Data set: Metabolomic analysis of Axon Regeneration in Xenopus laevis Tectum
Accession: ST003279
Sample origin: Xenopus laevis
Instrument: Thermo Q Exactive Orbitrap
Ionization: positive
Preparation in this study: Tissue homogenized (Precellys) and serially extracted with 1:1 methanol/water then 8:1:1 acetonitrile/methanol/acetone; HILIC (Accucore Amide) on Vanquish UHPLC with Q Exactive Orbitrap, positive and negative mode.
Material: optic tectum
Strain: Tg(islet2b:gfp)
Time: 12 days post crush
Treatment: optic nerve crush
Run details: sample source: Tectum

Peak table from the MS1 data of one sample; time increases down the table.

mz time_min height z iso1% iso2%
625.3910 2.18 1.3e5 - - -
119.0853 2.30 1.7e6 1 11 -
102.0915 2.30 1.6e6 - - -
316.2108 2.30 1.6e6 - - -
279.0924 2.30 1.4e6 1 19 -
113.1073 2.30 1.2e6 - - -
177.0878 2.30 1.1e6 - - -
167.1538 2.30 9.6e5 - - -
263.0881 2.30 8.9e5 - - -
585.2864 2.30 8.4e5 - - -
233.2005 2.30 8.3e5 - - -
146.1172 2.30 8.3e5 - - -
79.9902 2.30 8.2e5 - - -
497.2343 2.30 8.2e5 - - -
453.2082 2.30 7.9e5 1 25 -
673.3386 2.30 7.9e5 - - -
717.3647 2.30 7.8e5 - - -
541.2603 2.30 7.6e5 - - -
332.3406 2.30 7.4e5 - - -
91.0544 2.30 7.4e5 - - -
217.1040 2.30 7.0e5 - - -
300.3251 2.30 6.4e5 - - -
409.1821 2.30 6.4e5 - - -
137.0648 2.30 6.2e5 - - -
365.1560 2.30 6.0e5 - - -
88.1124 2.30 5.6e5 - - -
362.2465 2.30 5.2e5 1 33 -
282.3146 2.30 5.1e5 - - -
324.1500 2.30 5.0e5 - - -
273.1663 2.30 5.0e5 - - -
318.2781 2.30 4.9e5 - - -
118.0862 2.30 4.9e5 - - -
326.2162 2.30 4.5e5 - - -
372.2579 2.30 4.4e5 - - -
326.3771 2.30 4.2e5 1 35 -
366.2910 2.30 3.9e5 - - -
388.3196 2.30 3.8e5 1 27 -
761.3909 2.30 3.7e5 1 34 -
330.3143 2.30 3.6e5 - - -
321.1299 2.30 3.5e5 - - -
132.0029 2.30 3.5e5 - - -
376.3561 2.30 3.5e5 - - -
240.1797 2.30 3.4e5 - - -
139.1226 2.30 3.4e5 - - -
300.2887 2.30 3.2e5 - - -
368.4239 2.30 3.1e5 1 41 -
414.1464 2.30 3.0e5 - - -
123.0790 2.30 2.9e5 - - -
91.0536 2.30 2.8e5 - - -
610.3889 2.30 2.7e5 - - -
402.3718 2.30 2.6e5 - - -
493.3119 2.30 2.5e5 - - -
144.9818 2.30 2.4e5 - - -
137.0585 2.30 2.3e5 - - -
195.1222 2.30 2.3e5 - - -
118.1226 2.30 2.2e5 - - -
203.1749 2.30 2.1e5 - - -
631.2991 2.30 2.1e5 - - -
208.1173 2.30 2.0e5 - - -
319.1142 2.30 2.0e5 - - -
313.1975 2.30 1.9e5 - - -
72.4892 2.30 1.9e5 - - -
130.1588 2.30 1.7e5 - - -
302.2834 2.30 1.6e5 - - -
331.3179 2.30 1.6e5 - - -
371.0911 2.30 1.6e5 - - -
394.3222 2.30 1.5e5 - - -
67.5974 2.30 1.5e5 - - -
77.3809 2.30 1.5e5 - - -
258.2783 2.30 1.5e5 - - -
789.3464 2.30 1.4e5 - - -
548.3622 2.30 1.4e5 - - -
119.0853 2.37 1.5e6 - - -
79.9902 2.37 1.1e6 - - -
146.1172 2.37 8.4e5 - - -
177.0879 2.37 7.9e5 - - -
453.2082 2.37 7.2e5 - - -
88.1124 2.37 6.8e5 - - -
497.2343 2.37 6.7e5 - - -
217.1040 2.37 6.6e5 - - -
261.1300 2.37 6.5e5 - - -
541.2604 2.37 6.2e5 - - -
365.1561 2.37 6.2e5 - - -
409.1821 2.37 6.0e5 - - -
585.2864 2.37 6.0e5 - - -
286.3369 2.37 5.9e5 - - -
282.3147 2.37 5.6e5 - - -
761.3911 2.37 5.0e5 1 35 -
273.1664 2.37 4.9e5 - - -
257.3023 2.37 4.4e5 - - -
205.0789 2.37 4.3e5 - - -
118.0862 2.37 3.9e5 - - -
81.0452 2.37 3.8e5 - - -
321.1300 2.37 3.1e5 - - -
335.3400 2.37 3.1e5 - - -
95.0606 2.37 3.0e5 - - -
745.4169 2.37 2.6e5 1 28 -
277.1041 2.37 2.5e5 - - -
69.0453 2.37 2.4e5 - - -
718.3682 2.37 2.3e5 - - -
303.1404 2.37 2.2e5 - - -
118.1226 2.37 2.2e5 - - -
641.3642 2.37 2.2e5 - - -
212.1486 2.37 2.2e5 - - -
215.1248 2.37 2.1e5 - - -
338.2427 2.37 2.0e5 - - -
587.2733 2.37 1.9e5 - - -
195.1222 2.37 1.8e5 - - -
313.1977 2.37 1.8e5 - - -
389.3958 2.37 1.6e5 - - -
144.9818 2.37 1.6e5 - - -
133.0758 2.37 1.4e5 - - -
319.2814 2.37 1.4e5 - - -
268.2109 2.37 1.3e5 - - -
103.0950 2.44 1.7e6 - - -
597.3386 2.44 1.3e6 - - -
121.0163 2.44 1.2e6 - - -
553.3123 2.44 9.8e5 - - -
454.2118 2.44 6.5e5 - - -
101.1076 2.44 5.9e5 - - -
134.0960 2.44 5.5e5 - - -
158.1537 2.44 4.5e5 - - -
108.0810 2.44 4.0e5 - - -
719.3503 2.44 3.8e5 - - -
200.2368 2.44 3.7e5 - - -
615.3257 2.44 3.3e5 - - -
659.3516 2.44 2.0e5 - - -
434.2656 2.44 1.9e5 - - -
450.2894 2.44 1.7e5 - - -
743.4522 2.44 1.7e5 - - -
97.0763 2.47 6.9e5 - - -
87.7096 2.49 4.1e5 - - -
87.7080 2.49 1.7e5 - - -
87.7057 2.49 1.7e5 - - -
87.7068 2.49 1.4e5 - - -
119.0842 2.51 1.8e6 - - -
698.4221 2.51 1.7e6 1 42 20
701.3915 2.51 1.7e6 1 45 -
390.3356 2.51 1.7e6 1 33 -
81.0452 2.51 1.7e6 - - -
180.0586 2.51 1.7e6 - - -
522.3179 2.51 1.6e6 1 28 31
613.3390 2.51 1.6e6 1 26 -
91.0536 2.51 1.6e6 - - -
745.4170 2.51 1.6e6 1 33 -
196.2055 2.51 1.5e6 - - -
308.2423 2.51 1.5e6 - - -
130.1589 2.51 1.5e6 - - -
402.3719 2.51 1.5e6 - - -
312.3616 2.51 1.5e6 - - -
337.1454 2.51 1.4e6 - - -
87.0921 2.51 1.4e6 - - -
118.1227 2.51 1.4e6 - - -
239.1483 2.51 1.4e6 - - -
708.4877 2.51 1.4e6 1 26 -
303.1407 2.51 1.3e6 - - -
313.3204 2.51 1.3e6 - - -
805.4174 2.51 1.3e6 1 45 -
208.1175 2.51 1.3e6 - - -
111.0918 2.51 1.3e6 - - -
657.3650 2.51 1.3e6 1 35 -
460.3103 2.51 1.2e6 - - -
121.9744 2.51 1.2e6 - - -
146.0185 2.51 1.2e6 - - -
340.3927 2.51 1.2e6 - - -
493.3121 2.51 1.1e6 - - -
314.3045 2.51 1.1e6 - - -
553.3123 2.51 1.1e6 - - -
312.2886 2.51 1.0e6 - - -
198.0972 2.51 1.0e6 - - -
444.3306 2.51 1.0e6 - - -
178.0719 2.51 9.9e5 - - -
478.2915 2.51 9.9e5 - - -
133.0759 2.51 9.8e5 - - -
299.3051 2.51 9.8e5 - - -
276.2680 2.51 9.4e5 - - -
233.0780 2.51 9.4e5 - - -
296.2939 2.51 9.1e5 - - -
285.2893 2.51 9.1e5 - - -
371.0913 2.51 9.0e5 - - -
789.4437 2.51 8.8e5 - - -
270.2786 2.51 8.7e5 - - -
386.2374 2.51 8.6e5 - - -
182.1900 2.51 8.6e5 - - -
268.2111 2.51 8.4e5 - - -
313.1977 2.51 8.4e5 - - -
504.3363 2.51 8.3e5 - - -
342.2112 2.51 8.3e5 - - -
331.2083 2.51 8.1e5 - - -
587.2737 2.51 8.1e5 - - -
752.5138 2.51 7.8e5 - - -
742.4486 2.51 7.8e5 - - -
114.1277 2.51 7.8e5 - - -
285.3274 2.51 7.7e5 - - -
786.4745 2.51 7.5e5 - - -
159.0274 2.51 7.4e5 - - -
537.3383 2.51 7.3e5 - - -
271.2737 2.51 7.3e5 - - -
154.0720 2.51 7.0e5 - - -
250.2007 2.51 6.9e5 - - -
393.2848 2.51 6.9e5 - - -
474.2897 2.51 6.8e5 - - -
282.1903 2.51 6.8e5 - - -
251.1846 2.51 6.7e5 - - -
296.2423 2.51 6.7e5 - - -
195.1489 2.51 6.6e5 - - -
430.2639 2.51 6.6e5 - - -
338.2600 2.51 6.6e5 - - -
330.1991 2.51 6.3e5 - - -
581.3647 2.51 6.2e5 - - -
556.4407 2.51 6.1e5 - - -
527.2732 2.51 5.9e5 - - -
283.1743 2.51 5.8e5 - - -
372.2425 2.51 5.6e5 - - -
336.2732 2.51 5.6e5 - - -
516.3885 2.51 5.5e5 - - -
127.1229 2.51 5.4e5 - - -
482.4039 2.51 5.3e5 - - -
512.4140 2.51 5.1e5 - - -
222.1694 2.51 5.1e5 - - -
175.0012 2.51 5.0e5 - - -
478.3205 2.51 4.8e5 - - -
258.2785 2.51 4.7e5 - - -
358.2338 2.51 4.7e5 - - -
155.1176 2.51 4.7e5 - - -
768.4925 2.51 4.6e5 - - -
468.3882 2.51 4.6e5 - - -
400.3047 2.51 4.3e5 - - -
570.4559 2.51 4.3e5 - - -
526.4301 2.51 4.1e5 - - -
472.3623 2.51 4.1e5 - - -
77.3809 2.51 4.1e5 - - -
506.3232 2.51 4.1e5 - - -
71.0820 2.51 4.0e5 - - -
82.2727 2.51 4.0e5 - - -
67.5975 2.51 3.8e5 - - -
592.3888 2.51 3.7e5 - - -
115.1230 2.51 3.7e5 - - -
562.3415 2.51 3.6e5 - - -
72.4892 2.51 3.6e5 - - -
340.3203 2.51 3.5e5 - - -
518.3157 2.51 3.3e5 - - -
836.5191 2.51 3.3e5 - - -
680.4407 2.51 3.2e5 - - -
796.5395 2.51 3.0e5 - - -
644.4927 2.51 2.9e5 - - -
389.2499 2.51 2.9e5 - - -
87.7042 2.51 2.8e5 - - -
548.3627 2.51 2.7e5 - - -
789.3594 2.51 2.7e5 - - -
394.3517 2.51 2.5e5 - - -
349.1821 2.59 4.8e5 - - -
332.3183 2.59 3.7e5 - - -
585.2863 2.59 3.5e5 - - -
613.3386 2.59 3.0e5 - - -
525.2866 2.59 2.9e5 - - -
569.3126 2.59 2.7e5 - - -
91.0542 2.59 2.6e5 - - -
83.0818 2.59 1.8e5 - - -
685.3901 2.59 1.5e5 - - -
113.1074 2.61 1.7e6 1 7 -
337.2395 2.61 1.4e6 1 14 -
316.2109 2.61 1.3e6 - - -
159.0273 2.61 1.1e6 - - -
375.3439 2.61 7.7e5 - - -
119.0853 2.61 7.3e5 - - -
217.1041 2.61 5.8e5 - - -
453.2083 2.61 5.5e5 - - -
805.4170 2.61 5.3e5 - - -
362.3679 2.61 5.2e5 - - -
497.2344 2.61 5.2e5 - - -
352.1813 2.61 5.1e5 - - -
409.1821 2.61 5.0e5 1 22 -
761.3908 2.61 4.9e5 1 38 -
273.1664 2.61 4.3e5 - - -
332.3215 2.61 4.2e5 - - -
272.0995 2.61 4.0e5 - - -
324.1500 2.61 3.9e5 - - -
321.1300 2.61 3.7e5 - - -
368.4239 2.61 3.6e5 - - -
629.3126 2.61 3.6e5 1 42 -
388.3925 2.61 3.1e5 - - -
298.3458 2.61 3.0e5 1 18 -
306.3055 2.61 2.9e5 - - -
348.3167 2.61 2.7e5 - - -
118.1226 2.61 2.5e5 - - -
657.3647 2.61 2.5e5 - - -
313.1976 2.61 2.3e5 - - -
177.0879 2.61 2.1e5 - - -
215.1248 2.61 2.0e5 - - -
233.0780 2.61 2.0e5 - - -
377.3596 2.61 1.8e5 - - -
115.1230 2.61 1.8e5 - - -
195.1222 2.61 1.8e5 - - -
389.3232 2.61 1.7e5 - - -
319.1143 2.61 1.5e5 - - -
335.3400 2.61 1.5e5 - - -
303.1404 2.61 1.5e5 - - -
116.1070 2.61 1.5e5 - - -
102.1279 2.63 3.8e5 - - -
836.5194 2.63 2.2e5 - - -
111.0918 2.63 2.1e5 - - -
87.7101 2.63 1.5e5 - - -
568.3404 2.63 1.4e5 - - -
175.0012 2.65 9.1e5 - - -
118.0862 2.65 4.3e5 - - -
132.0030 2.65 2.6e5 - - -
81.0450 2.65 2.5e5 - - -
401.2606 2.65 2.3e5 - - -
146.0185 2.65 1.7e5 - - -
87.0920 2.66 3.5e5 - - -
284.3219 2.66 2.3e5 - - -
319.2946 2.66 1.6e5 - - -
79.9902 2.70 1.6e6 - - -
146.1172 2.70 1.2e6 1 6 -
88.1125 2.70 1.1e6 - - -
167.1539 2.70 7.9e5 - - -
282.3147 2.70 7.4e5 1 18 14
261.1301 2.70 6.8e5 - - -
365.1562 2.70 5.8e5 - - -
95.0607 2.70 5.8e5 - - -
393.2082 2.70 4.9e5 - - -
541.2606 2.70 4.8e5 1 21 -
673.3390 2.70 3.2e5 - - -
132.1017 2.70 2.1e5 - - -
641.3642 2.70 2.0e5 - - -
296.2939 2.70 1.8e5 - - -
81.9883 2.70 1.6e5 - - -
203.1749 2.70 1.5e5 - - -
675.3252 2.70 1.4e5 - - -
631.2991 2.70 1.3e5 - - -
362.3042 2.72 1.4e6 1 30 -
154.0720 2.72 1.4e6 1 5 -
300.2008 2.72 1.3e6 1 16 -
353.1443 2.72 1.2e6 1 32 -
279.0925 2.72 1.1e6 - - -
178.0719 2.72 1.1e6 1 9 -
300.3252 2.72 1.0e6 1 20 -
233.2006 2.72 9.7e5 1 13 -
576.4089 2.72 8.4e5 1 33 -
620.4351 2.72 7.8e5 1 30 8
305.1561 2.72 7.6e5 - - -
390.3354 2.72 7.2e5 1 22 -
263.0881 2.72 7.0e5 1 20 -
318.2782 2.72 6.9e5 1 24 -
318.2912 2.72 6.8e5 - - -
532.3829 2.72 6.6e5 1 20 -
125.1072 2.72 6.3e5 - - -
272.2576 2.72 6.3e5 - - -
256.1746 2.72 5.9e5 - - -
376.3562 2.72 5.6e5 - - -
228.2680 2.72 5.5e5 - - -
664.4612 2.72 5.3e5 1 50 -
388.3197 2.72 5.3e5 - - -
610.3701 2.72 5.1e5 1 22 -
298.1851 2.72 5.1e5 - - -
362.2466 2.72 5.0e5 - - -
139.1227 2.72 4.8e5 - - -
91.0545 2.72 4.8e5 - - -
196.2055 2.72 4.7e5 - - -
708.4873 2.72 4.4e5 - - -
437.2344 2.72 4.2e5 - - -
328.2320 2.72 4.2e5 - - -
654.3961 2.72 4.2e5 1 37 -
326.3772 2.72 4.1e5 1 30 -
849.4430 2.72 3.9e5 1 35 -
141.1383 2.72 3.9e5 - - -
566.3439 2.72 3.8e5 1 32 -
330.3144 2.72 3.7e5 - - -
75.1003 2.72 3.7e5 - - -
242.2835 2.72 3.7e5 - - -
789.4431 2.72 3.7e5 1 36 -
717.3652 2.72 3.5e5 - - -
745.4170 2.72 3.4e5 - - -
481.2605 2.72 3.3e5 - - -
488.3567 2.72 3.2e5 - - -
123.0790 2.72 3.2e5 - - -
312.3615 2.72 3.0e5 - - -
416.2841 2.72 2.9e5 - - -
277.1132 2.72 2.8e5 - - -
701.3908 2.72 2.7e5 1 54 -
372.2423 2.72 2.7e5 - - -
282.1902 2.72 2.6e5 - - -
277.1041 2.72 2.5e5 - - -
372.2581 2.72 2.5e5 - - -
366.2911 2.72 2.5e5 - - -
308.2422 2.72 2.4e5 - - -
698.4221 2.72 2.4e5 - - -
752.5136 2.72 2.4e5 1 51 -
320.2883 2.72 2.3e5 - - -
833.4696 2.72 2.3e5 1 46 -
340.3927 2.72 2.3e5 - - -
212.1487 2.72 2.3e5 - - -
270.3147 2.72 2.3e5 - - -
460.3100 2.72 2.3e5 - - -
314.3043 2.72 2.2e5 - - -
285.2892 2.72 2.2e5 - - -
195.0984 2.72 2.2e5 - - -
313.3204 2.72 2.2e5 1 27 -
326.2163 2.72 2.2e5 - - -
